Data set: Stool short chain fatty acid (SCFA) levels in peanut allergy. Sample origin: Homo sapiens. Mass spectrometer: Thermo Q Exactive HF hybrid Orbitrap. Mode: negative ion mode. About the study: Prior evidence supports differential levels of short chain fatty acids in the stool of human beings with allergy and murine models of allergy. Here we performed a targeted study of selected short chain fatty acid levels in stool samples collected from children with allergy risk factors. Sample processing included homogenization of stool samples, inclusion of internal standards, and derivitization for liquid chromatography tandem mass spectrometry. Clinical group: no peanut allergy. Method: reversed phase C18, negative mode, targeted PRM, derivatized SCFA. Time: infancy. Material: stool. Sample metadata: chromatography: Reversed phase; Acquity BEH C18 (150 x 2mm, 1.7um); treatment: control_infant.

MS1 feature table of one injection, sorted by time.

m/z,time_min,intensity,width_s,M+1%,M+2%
235.9904,6.70,1.3e4,19,-,-
199.8992,6.70,1.1e4,5,-,-
243.0108,6.70,7.1e3,19,-,-
339.9111,6.70,7.1e3,11,-,-
397.0222,6.70,5.9e3,1,-,-
160.8414,6.70,5.9e3,10,-,-
421.8430,6.70,5.7e3,16,-,-
235.8598,6.70,5.7e3,2,-,-
256.9375,6.70,5.6e3,14,-,-
231.9556,6.70,5.4e3,11,-,-
280.0079,6.70,5.3e3,13,-,-
235.9626,6.70,5.0e3,7,-,-
228.9942,6.70,5.7e3,42,-,-
166.9427,6.70,5.6e3,16,-,-
377.8445,6.71,6.0e3,16,-,-
241.8923,6.71,5.9e3,3,-,-
386.2322,6.71,1.7e4,3,-,-
422.2088,6.71,1.3e4,3,-,-
198.9223,6.71,5.8e3,12,-,-
490.1478,6.71,5.4e3,2,-,-
449.2278,6.72,2.6e4,3,23,-
432.2373,6.72,2.4e4,3,21,-
344.9797,6.72,6.0e3,15,-,-
263.1505,6.72,5.4e3,5,-,-
238.0471,6.72,1.9e4,3,-,-
385.2241,6.72,1.7e4,3,-,-
363.8892,6.72,5.9e3,3,-,-
411.8555,6.72,5.2e3,24,-,-
355.8940,6.72,5.0e3,7,-,-
332.9327,6.73,5.0e3,7,-,-
389.8924,6.73,7.7e3,63,-,-
414.8907,6.73,7.3e3,62,-,-
300.9197,6.73,5.3e3,14,-,-
415.1690,6.74,5.8e3,3,-,-
364.1571,6.74,5.6e3,2,-,-
413.1719,6.74,2.1e4,3,-,-
306.1577,6.74,7.3e3,2,-,-
222.0520,6.74,5.0e3,7,-,-
264.0631,6.75,3.0e4,4,13,-
491.1884,6.75,9.0e3,3,-,-
261.8513,6.75,7.4e3,64,-,-
427.1526,6.75,6.2e3,2,-,-
226.1562,6.75,5.5e3,3,-,-
310.0687,6.75,9.7e3,3,-,-
234.9343,6.75,6.5e3,56,-,-
295.8822,6.75,5.4e3,24,-,-
235.9626,6.75,5.1e3,4,-,-
192.9324,6.76,5.1e3,10,-,-
174.9149,6.76,2.4e4,5,-,-
199.8993,6.76,9.9e3,4,-,-
171.0195,6.76,5.3e3,6,-,-
396.1224,6.77,9.2e3,5,-,-
319.1052,6.77,5.9e3,2,-,-
261.8928,6.77,5.3e3,25,-,-
194.9664,6.77,5.1e3,5,-,-
352.8728,6.77,6.2e3,12,-,-
381.0179,6.77,5.5e3,4,-,-
243.1240,6.77,5.5e3,13,-,-
254.9419,6.77,5.2e3,4,-,-
475.8607,6.77,5.1e3,6,-,-
288.9151,6.77,5.0e3,5,-,-
318.1059,6.78,2.2e4,5,-,-
350.1168,6.78,1.5e4,6,-,-
379.0201,6.78,9.0e3,5,-,-
337.1161,6.78,6.1e3,2,-,-
443.8319,6.78,5.5e3,13,-,-
320.1030,6.78,8.9e3,5,-,-
416.8477,6.78,5.2e3,10,-,-
199.8992,6.79,1.1e4,3,-,-
438.8748,6.79,8.6e3,53,-,-
392.8705,6.79,6.0e3,5,-,-
382.9121,6.79,5.1e3,4,-,-
163.8967,6.79,5.9e3,22,-,-
355.8558,6.79,6.4e3,11,-,-
360.1401,6.80,9.0e3,2,-,-
392.8471,6.80,5.8e3,3,-,-
174.9973,6.81,2.2e4,3,-,-
299.0830,6.81,2.0e4,3,-,-
235.9915,6.81,1.1e4,3,-,-
181.0165,6.81,1.1e4,3,-,-
272.0642,6.81,7.7e3,3,-,-
243.0122,6.81,6.3e3,6,-,-
332.9325,6.81,5.9e3,2,-,-
174.8868,6.81,5.7e3,21,-,-
231.9557,6.81,5.5e3,3,-,-
347.0641,6.81,5.4e3,3,-,-
282.0929,6.81,2.8e4,3,-,-
357.1213,6.81,1.6e4,3,-,-
172.8675,6.82,5.2e3,4,-,-
165.0299,6.82,1.1e4,3,-,-
297.1535,6.83,9.2e3,5,-,-
212.0200,6.83,3.1e4,47,-,-
279.0740,6.83,2.2e4,3,-,-
296.0641,6.83,1.2e4,3,-,-
269.0452,6.83,9.9e3,2,-,-
225.9157,6.83,7.2e3,26,-,-
199.8994,6.83,7.1e3,3,-,-
167.0708,6.83,6.3e3,19,-,-
276.9227,6.83,5.3e3,4,-,-
420.8604,6.84,6.3e3,15,-,-
188.8872,6.84,5.5e3,6,-,-
294.0738,6.85,1.0e4,2,-,-
207.8782,6.85,6.8e3,11,-,-
173.1179,6.85,6.4e3,17,-,-
384.8631,6.85,6.1e3,16,-,-
207.9760,6.85,5.8e3,4,-,-
171.0195,6.85,5.8e3,4,-,-
328.1058,6.86,1.7e4,2,-,-
325.8628,6.86,9.5e3,12,-,-
242.8769,6.86,7.1e3,9,-,-
366.8882,6.86,6.7e3,5,-,-
320.8915,6.86,6.0e3,15,-,-
325.1180,6.86,3.1e4,3,-,-
182.9213,6.86,1.7e4,2,-,-
263.0790,6.86,1.4e4,2,-,-
229.8744,6.86,1.2e4,34,-,-
181.0169,6.86,9.6e3,4,-,-
180.9121,6.86,7.6e3,6,-,-
174.9145,6.87,2.6e4,17,-,-
204.9564,6.87,2.2e4,137,-,-
388.8746,6.87,2.1e4,10,-,-
228.9029,6.87,1.2e4,4,-,-
168.9055,6.87,6.1e3,2,-,-
332.9226,6.87,1.3e4,9,-,-
237.9247,6.87,9.2e3,3,-,-
192.9708,6.87,8.9e3,7,-,-
352.8728,6.87,6.5e3,2,-,-
337.9697,6.88,2.8e4,6,-,-
289.1207,6.88,2.6e4,4,-,-
303.0741,6.88,1.9e4,3,-,-
277.0972,6.88,1.7e4,5,-,-
264.0631,6.88,1.7e4,2,-,-
157.0500,6.88,1.6e4,2,-,-
413.8900,6.88,1.2e4,32,-,-
278.1045,6.88,1.1e4,3,-,-
482.1284,6.89,3.1e4,4,-,-
447.1555,6.89,3.0e4,5,-,-
209.0797,6.89,2.8e4,2,-,-
286.9703,6.89,2.1e4,108,-,-
326.1555,6.89,2.9e4,4,-,-
297.1369,6.89,2.6e4,6,-,-
480.1280,6.89,2.6e4,3,-,-
313.0295,6.89,2.4e4,4,-,-
354.0327,6.89,2.1e4,3,-,-
252.0751,6.89,1.9e4,4,-,-
349.0797,6.89,1.9e4,5,-,-
257.9193,6.89,1.7e4,7,-,-
424.0198,6.89,1.7e4,5,-,-
317.0253,6.90,2.7e4,5,-,-
169.0915,6.90,2.3e4,3,-,-
298.9440,6.90,2.2e4,66,-,-
244.9480,6.90,2.2e4,68,-,-
356.0321,6.90,1.6e4,6,-,-
213.5321,6.90,1.2e4,3,-,-
331.0406,6.90,1.2e4,4,-,-
488.8953,6.90,1.1e4,5,-,-
313.0010,6.91,3.0e4,6,-,-
349.9955,6.91,2.1e4,5,-,-
197.1090,6.91,1.7e4,4,-,-
258.1037,6.91,1.7e4,4,-,-
359.0356,6.91,1.7e4,5,-,-
294.9856,6.91,1.6e4,29,-,-
411.8943,6.91,1.5e4,11,-,-
235.9916,6.91,1.1e4,6,-,-
174.9958,6.91,2.2e4,5,-,-
487.9857,6.91,1.7e4,5,-,-
272.9546,6.91,1.7e4,7,-,-
415.9861,6.91,1.5e4,4,-,-
251.0074,6.91,1.1e4,4,-,-
339.9665,6.92,2.1e4,4,-,-
424.0622,6.92,1.7e4,1,-,-
304.1406,6.92,1.6e4,5,-,-
483.1361,6.92,1.4e4,3,-,-
166.9259,6.92,1.1e4,6,-,-
313.9908,6.92,1.8e4,8,-,-
343.0626,6.92,1.7e4,4,-,-
224.9214,6.92,1.7e4,9,-,-
194.9885,6.92,1.2e4,2,-,-
166.9073,6.92,1.1e4,38,-,-
396.8918,6.93,1.9e4,85,-,-
246.9654,6.93,1.7e4,17,-,-
235.8621,6.93,1.5e4,23,-,-
288.9538,6.93,1.4e4,16,-,-
279.9551,6.93,1.4e4,42,-,-
346.0453,6.93,1.1e4,1,-,-
447.9102,6.93,1.1e4,5,-,-
199.8990,6.93,1.0e4,4,-,-
211.0918,6.93,2.4e4,4,-,-
252.9968,6.93,2.0e4,3,-,-
157.0499,6.93,9.2e3,65,-,-
458.1620,6.94,2.8e4,3,-,-
250.1452,6.94,1.3e4,65,-,-
221.9027,6.94,1.0e4,2,-,-
181.9372,6.94,9.7e3,5,-,-
172.9820,6.94,9.6e3,3,-,-
181.0152,6.94,9.1e3,3,-,-
156.8944,6.94,7.2e3,2,-,-
182.9455,6.94,7.2e3,4,-,-
174.9334,6.94,6.3e3,2,-,-
314.9246,6.95,1.5e4,12,-,-
